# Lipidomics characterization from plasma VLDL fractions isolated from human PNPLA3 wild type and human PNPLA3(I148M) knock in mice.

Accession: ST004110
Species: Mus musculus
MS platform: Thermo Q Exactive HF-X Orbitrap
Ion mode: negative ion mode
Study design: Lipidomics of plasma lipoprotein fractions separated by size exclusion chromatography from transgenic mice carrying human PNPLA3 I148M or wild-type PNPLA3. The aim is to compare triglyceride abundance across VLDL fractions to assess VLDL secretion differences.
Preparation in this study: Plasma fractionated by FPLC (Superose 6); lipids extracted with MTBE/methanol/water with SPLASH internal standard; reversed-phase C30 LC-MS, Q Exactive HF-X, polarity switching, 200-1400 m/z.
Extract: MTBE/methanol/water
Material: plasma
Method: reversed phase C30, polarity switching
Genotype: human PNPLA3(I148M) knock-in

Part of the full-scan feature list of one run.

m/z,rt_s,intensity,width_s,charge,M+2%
248.8968,106,2.9e5,8,-,-
205.8395,109,1.7e6,4,-,-
207.8365,109,1.5e6,4,-,-
215.8683,109,7.8e5,4,-,-
249.0426,117,3.8e5,6,-,-
248.8972,118,3.1e5,12,-,-
205.8395,120,3.9e5,4,-,-
207.8366,120,3.8e5,4,-,-
311.1691,124,5.8e5,19,-,-
249.0482,126,4.7e5,12,-,-
231.9317,130,7.7e5,6,-,-
207.8365,130,6.7e5,4,-,-
215.8684,130,3.5e5,4,-,-
249.0438,134,4.7e5,11,-,-
205.8394,136,5.7e5,6,-,-
207.8366,136,5.3e5,7,-,-
215.8683,136,3.3e5,4,-,-
249.0495,142,3.7e5,13,-,-
325.1846,148,4.5e5,16,-,-
248.8971,159,3.6e5,6,-,-
231.9316,178,1.4e6,4,-,-
560.8764,178,1.0e6,263,-,-
248.9009,178,5.5e5,107,-,-
225.8972,178,5.4e5,4,-,-
215.8683,178,5.2e5,5,-,-
212.8817,178,3.8e5,7,-,-
233.9309,178,3.0e5,7,-,-
356.9011,178,3.0e6,280,-,-
358.8993,178,1.2e6,286,-,-
210.8838,178,6.0e5,6,-,-
314.9093,178,4.9e5,253,-,-
248.8979,186,4.1e5,8,-,-
540.3316,190,1.5e6,9,1,5
573.3911,201,6.0e6,10,1,6
572.3849,201,3.6e5,10,-,-
249.0499,202,3.9e5,12,-,-
248.8977,204,4.6e5,7,-,-
562.8747,204,4.4e5,251,-,-
485.3387,210,1.7e6,9,1,5
231.9317,210,7.0e5,4,-,-
249.0435,215,5.6e5,15,-,-
249.0473,221,5.3e5,14,-,-
248.9046,223,4.2e5,10,-,-
248.8999,233,5.8e5,10,-,-
312.9111,237,1.1e6,301,-,-
249.0467,237,5.6e5,10,-,-
312.9199,239,2.9e5,7,-,-
248.9036,244,4.5e5,7,-,-
248.8982,247,4.7e5,10,-,-
231.9317,251,1.1e6,4,-,-
280.9399,251,5.6e5,6,-,-
312.9196,251,5.2e5,7,-,-
249.0493,256,4.6e5,5,-,-
337.9064,257,3.9e5,352,-,-
249.0412,257,3.2e5,5,-,-
249.0425,265,4.8e5,13,-,-
248.9012,267,6.3e5,19,-,-
249.0500,273,4.1e5,11,-,-
248.9021,288,6.0e5,14,-,-
249.0413,288,3.5e5,11,-,-
352.2862,289,1.8e6,10,1,3
568.3628,295,9.8e5,10,1,-
248.9050,295,3.9e5,7,-,-
249.0451,297,5.7e5,12,-,-
231.9317,311,7.6e5,4,-,-
248.8978,313,5.2e5,11,-,-
248.9040,321,4.9e5,4,-,-
249.0453,324,6.3e5,29,-,-
248.9014,334,6.1e5,31,-,-
249.0453,338,6.1e5,4,-,-
248.9538,338,3.2e5,23,-,-
231.9317,348,1.1e6,4,-,-
249.0465,354,6.4e5,16,-,-
248.8979,355,5.4e5,8,-,-
248.9537,360,3.2e5,8,-,-
248.8985,362,5.3e5,5,-,-
248.9027,365,6.0e5,11,-,-
249.0498,366,4.8e5,7,-,-
248.9435,372,2.9e5,16,-,-
248.9040,374,4.6e5,7,-,-
249.0419,389,4.3e5,4,-,-
586.9036,390,4.8e5,73,1,70
570.8908,390,4.5e5,28,1,106
622.8618,390,4.0e5,30,-,-
584.9064,390,4.0e5,79,-,-
518.9161,390,3.0e5,82,-,-
620.8647,391,4.8e5,82,-,-
618.8678,391,3.9e5,69,-,-
504.9006,391,3.5e5,74,1,60
604.8518,391,3.1e5,64,1,-
502.9034,391,2.8e5,81,-,-
606.8493,392,4.3e5,26,-,-
608.8464,393,3.0e5,69,1,-
248.8979,397,5.8e5,11,-,-
248.9448,397,3.0e5,36,-,-
248.9538,399,3.6e5,8,-,-
654.8257,399,2.7e5,88,-,-
516.9190,401,2.8e5,96,-,-
249.0452,402,7.4e5,29,-,-
248.9047,402,5.5e5,7,-,-
249.0415,409,4.2e5,12,-,-
248.9018,414,8.0e5,16,-,-
248.8959,417,2.9e5,4,-,-
248.9013,422,8.2e5,12,-,-
248.9538,422,4.2e5,28,-,-
249.0020,425,3.1e5,56,-,-
248.9973,426,2.8e5,76,-,-
249.0415,428,6.6e5,13,-,-
465.3049,432,3.4e6,7,1,5
249.0448,435,7.5e5,4,-,-
248.9055,435,3.7e5,5,-,-
249.0483,439,7.3e5,4,-,-
813.5994,440,3.2e5,49,1,-
745.6119,441,1.7e6,47,1,-
725.6429,441,4.9e5,43,-,-
249.0406,441,3.4e5,4,-,-
249.0460,443,7.5e5,5,-,-
249.0416,446,5.2e5,7,-,-
248.9538,446,5.0e5,12,-,-
248.8965,447,5.2e5,7,-,-
249.0061,449,3.2e5,95,-,-
248.9024,450,8.6e5,17,-,-
249.0498,459,5.2e5,4,-,-
248.8980,462,6.5e5,4,-,-
248.9409,467,3.3e5,54,-,-
249.0460,471,8.2e5,25,-,-
248.9024,478,7.8e5,7,-,-
249.0421,478,5.6e5,5,-,-
249.0463,481,8.4e5,22,-,-
248.9538,481,4.4e5,4,-,-
248.8976,484,5.6e5,6,-,-
248.9042,486,6.1e5,4,-,-
248.8976,496,6.6e5,9,-,-
248.9450,500,3.2e5,26,-,-
248.9056,507,4.0e5,7,-,-
248.9539,509,3.6e5,5,-,-
248.8986,511,6.9e5,11,-,-
249.0511,512,2.7e5,10,-,-
248.9043,515,5.7e5,4,-,-
248.9406,516,2.9e5,37,-,-
249.0446,523,8.3e5,26,-,-
248.9051,523,5.2e5,7,-,-
736.5210,528,6.8e5,8,1,15
249.0021,531,2.9e5,30,-,-
248.8963,541,3.2e5,7,-,-
249.0020,556,3.3e5,8,-,-
249.0064,558,2.9e5,36,-,-
248.8965,558,4.8e5,8,-,-
248.9538,563,3.7e5,19,-,-
249.0467,565,7.8e5,24,-,-
248.9041,566,7.5e5,35,-,-
249.0030,570,2.7e5,21,-,-
248.8967,577,4.3e5,7,-,-
248.9409,581,2.7e5,27,-,-
249.0422,582,6.0e5,12,-,-
248.9049,584,5.7e5,6,-,-
235.9262,587,7.5e6,4,1,-
231.9316,587,1.5e6,4,-,-
233.9308,587,4.7e5,4,-,-
207.9309,587,3.2e5,4,-,-
249.0495,591,5.5e5,13,-,-
249.0462,596,8.0e5,10,-,-
248.9538,596,3.8e5,8,-,-
249.0067,596,2.9e5,27,-,-
248.8978,598,6.7e5,7,-,-
249.0019,600,2.9e5,18,-,-
248.9406,600,2.9e5,17,-,-
248.9039,601,7.0e5,3,-,-
248.9009,610,8.1e5,8,-,-
248.9537,611,3.7e5,9,-,-
248.8972,612,5.3e5,4,-,-
249.0475,614,8.2e5,14,-,-
701.5856,615,3.2e5,32,-,-
248.9973,627,3.2e5,82,-,-
248.9448,627,3.1e5,27,-,-
248.9000,634,8.7e5,26,-,-
745.5531,634,4.3e5,10,1,16
212.9106,639,3.7e5,4,-,-
249.0446,643,8.1e5,19,-,-
248.9448,643,3.0e5,15,-,-
248.9048,644,6.2e5,8,-,-
235.9262,650,4.7e6,4,1,-
231.9316,650,1.2e6,4,-,-
233.9309,650,2.9e5,4,-,-
249.0019,650,3.2e5,48,-,-
248.8981,663,7.4e5,25,-,-
248.9538,667,3.6e5,8,-,-
249.0450,668,8.4e5,22,-,-
800.5468,671,5.6e5,18,1,15
350.8674,677,3.5e5,10,-,-
850.5623,679,4.8e5,10,1,17
248.9021,680,8.4e5,11,-,-
248.9494,681,2.9e5,37,-,-
249.0472,682,8.9e5,32,-,-
248.8967,682,5.3e5,6,-,-
249.0063,686,3.2e5,46,-,-
857.5204,688,4.7e5,7,1,-
249.0410,688,3.6e5,5,-,-
248.9015,688,8.2e5,4,-,-
826.5622,694,6.7e5,11,1,15
248.8968,694,4.3e5,6,-,-
248.9538,698,4.4e5,21,-,-
248.9040,699,6.8e5,8,-,-
248.8965,702,4.0e5,4,-,-
248.9043,710,6.7e5,5,-,-
800.5467,716,3.1e5,12,1,20
346.8721,719,2.5e6,11,-,-
348.8698,719,2.0e6,9,-,-
828.5641,719,6.0e5,7,1,-
560.8763,719,5.6e5,11,-,-
358.8993,719,3.9e5,12,-,-
350.8676,719,3.7e5,10,-,-
249.0426,720,7.1e5,11,-,-
280.9400,721,4.4e5,345,-,-
248.9013,723,8.3e5,23,-,-
719.5881,723,3.3e5,28,1,52
248.9450,724,2.9e5,6,-,-
249.0494,725,6.5e5,8,-,-
747.5679,726,3.3e6,10,1,12
229.0441,727,6.9e6,356,1,-
797.6043,727,1.3e6,27,1,18
777.6354,727,5.4e5,9,1,15
620.8649,727,3.0e5,16,-,-
850.5623,728,1.3e7,8,1,16
918.5501,728,5.3e5,10,-,-
572.8880,728,3.0e5,12,1,63
729.6169,732,3.2e6,30,1,15
709.6480,732,6.7e5,25,1,13
876.5779,733,7.7e5,11,1,19
536.8643,733,5.2e5,17,1,-
472.9361,733,3.4e5,16,-,-
522.9101,733,2.8e5,17,-,-
506.8975,734,6.4e5,17,-,-
484.9550,734,4.3e5,17,-,-
516.9189,735,7.8e5,17,-,-
456.8980,735,3.1e5,16,-,-
466.9449,735,2.9e5,18,-,-
518.9160,736,9.7e5,16,-,-
468.9421,736,6.1e5,17,-,-
482.9578,736,4.0e5,18,-,-
782.6398,737,4.7e6,11,1,14
329.1083,737,3.5e6,16,1,3
426.9683,737,1.6e6,16,-,-
343.0875,737,1.3e6,11,1,-
383.0802,737,1.1e6,10,1,-
316.0965,737,3.7e5,11,-,-
813.5990,737,3.5e5,10,1,-
299.0978,737,3.4e5,11,-,-
343.1240,737,3.2e5,11,-,-
357.1034,738,1.8e7,18,1,2
312.0429,738,1.9e6,11,1,-
396.8914,738,1.8e6,11,1,40
286.0660,738,1.7e6,12,1,-
552.8772,738,7.8e5,17,1,75
371.1189,738,6.4e5,10,1,-
384.9359,738,6.1e5,11,-,-
244.0555,738,3.6e5,8,-,-
372.1139,738,2.9e5,11,-,-
248.9623,739,7.6e6,8,1,2
306.1061,739,4.2e5,22,-,-
280.9399,740,1.1e6,8,-,-
226.9785,740,1.0e6,21,-,-
456.9606,740,7.2e5,10,1,37
293.1763,740,5.3e5,15,-,-
502.9035,740,8.8e5,17,-,-
520.9127,740,6.4e5,18,1,-
458.8949,740,3.2e5,17,-,-
588.8356,741,3.3e5,17,-,-
492.8563,741,2.9e5,17,-,-
740.5484,742,6.5e6,8,1,11
344.9795,742,6.9e5,92,1,-
550.8804,742,6.3e5,17,-,-
470.9391,742,5.6e5,18,-,-
739.5420,742,4.1e5,9,-,-
586.8383,742,3.1e5,18,-,-
506.8720,742,3.1e5,17,-,-
808.5363,742,2.9e5,7,1,-
508.8942,742,2.8e5,17,1,-
504.9006,743,9.9e5,18,-,-
538.8611,743,6.2e5,17,-,-
540.8586,743,4.9e5,17,-,-
500.9066,743,3.9e5,17,-,-
249.0033,743,3.4e5,23,-,-
248.9385,743,2.9e5,11,-,-
248.9053,744,4.8e5,7,-,-
514.9218,744,3.8e5,17,-,-
249.0456,746,8.9e5,34,-,-
248.9930,746,5.4e5,323,-,-
762.5097,748,1.4e6,8,1,13
212.9106,748,8.5e5,4,-,-
352.8543,748,3.2e5,9,-,-
248.8976,748,6.3e5,15,-,-
248.9008,750,8.6e5,16,-,-
249.0496,750,5.4e5,17,-,-
348.8699,751,1.1e6,4,-,-
894.5501,752,7.2e5,10,1,16
826.5625,753,1.8e7,10,1,15
788.5253,753,2.8e5,8,1,-
346.8722,758,2.7e6,3,-,-
348.8699,758,2.1e6,3,-,-
231.9316,758,1.6e6,4,-,-
560.8763,758,9.7e5,3,-,-
356.9012,758,9.0e5,3,-,-
358.8992,758,5.0e5,3,-,-
350.8678,758,3.8e5,3,-,-
562.8746,758,3.8e5,3,-,-
312.9112,758,3.6e5,5,-,-
852.5779,759,2.3e6,11,1,17
620.8648,762,2.8e5,65,-,-
802.5623,766,3.2e7,11,1,13
200.6402,766,3.1e5,10,-,-
570.8908,766,3.0e5,72,1,106
870.5498,767,1.1e6,11,1,16
938.5373,767,2.9e5,11,-,-
468.9421,768,4.0e5,9,-,-
248.9042,769,7.0e5,17,-,-
586.9037,769,2.9e5,76,-,-
248.9537,770,3.9e5,13,-,-
248.9402,770,3.2e5,18,-,-
738.5096,771,4.4e5,8,1,-
828.5778,772,2.6e6,13,1,15
249.0418,777,5.4e5,10,-,-
764.5252,777,3.4e5,7,1,-
346.8722,778,2.2e6,8,-,-
348.8699,778,1.7e6,5,-,-
249.0038,782,3.5e5,43,-,-
249.0455,783,8.6e5,54,-,-
248.9451,784,2.8e5,16,-,-
248.9044,786,7.2e5,12,-,-
933.5815,787,3.3e5,13,-,-
714.5091,787,2.9e5,7,1,-
865.5938,788,1.1e6,11,1,15
470.9393,788,3.3e5,12,1,53
797.6062,789,3.0e7,11,1,12
518.9161,789,4.0e5,11,1,-
468.9420,789,3.4e5,14,-,-
552.8774,789,3.0e5,16,-,-
885.5519,790,3.8e6,8,1,19
796.6001,791,1.9e6,11,-,-
828.5781,794,1.9e6,11,1,16
248.9051,794,5.5e5,4,-,-
746.5150,796,5.8e5,7,1,20
248.9012,798,8.3e5,27,-,-
346.8722,801,1.5e6,9,-,-
249.0491,801,6.7e5,12,-,-
248.9046,802,5.9e5,8,-,-
560.8766,802,4.0e5,10,-,-
348.8699,803,1.3e6,9,-,-
358.8994,803,3.1e5,11,-,-
249.0417,804,6.1e5,6,-,-
248.9641,806,9.8e5,5,-,-
248.8975,808,6.7e5,18,-,-
709.5535,809,2.1e6,7,1,10
249.0415,815,6.1e5,7,-,-
249.0069,816,3.2e5,36,-,-
722.5147,821,3.1e5,7,1,-
248.9407,821,2.9e5,34,-,-
816.5780,823,3.9e5,10,1,-
280.9400,825,4.0e5,37,-,-
248.9584,828,9.3e5,327,1,-
663.5697,830,3.2e5,18,1,-
878.5938,836,3.6e6,11,1,16
775.5989,838,3.8e5,10,1,-
249.0061,838,2.9e5,3,-,-
778.5622,840,1.2e6,11,1,13
248.9448,840,3.4e5,11,-,-
249.0486,840,7.6e5,30,-,-
249.0506,842,3.3e5,5,-,-
872.5650,845,5.4e5,13,1,18
804.5780,846,1.0e7,12,1,14
248.9049,848,5.1e5,4,-,-
831.5974,853,4.6e5,14,1,-
249.0050,853,2.9e5,19,-,-
248.9012,854,8.8e5,57,-,-
790.5408,854,5.7e5,7,1,12
854.5937,861,9.8e6,10,1,16
922.5813,861,5.6e5,11,1,-
249.0414,866,5.9e5,31,-,-
299.9191,867,3.1e5,4,-,-
1027.8682,868,2.8e6,8,1,25
1095.8557,868,3.8e5,8,1,36
248.8969,870,5.1e5,7,-,-
1007.8994,870,3.6e5,8,1,26
248.9644,871,1.1e6,23,-,-
248.9405,871,2.8e5,3,-,-
348.8699,873,9.7e5,9,-,-
560.8765,873,4.2e5,9,-,-
830.5939,874,1.2e7,11,1,15
426.9682,874,7.9e5,46,1,-
898.5814,875,6.0e5,12,1,-
766.5409,877,9.7e5,7,1,14
249.0020,877,3.0e5,19,-,-
346.8722,878,1.4e6,9,-,-
248.9032,884,7.7e5,20,-,-
248.8971,885,6.4e5,9,-,-
346.8722,886,1.7e6,4,-,-
348.8700,886,1.4e6,4,-,-
249.0456,886,8.9e5,51,-,-
356.9012,886,5.6e5,5,-,-
560.8763,886,3.7e5,5,-,-
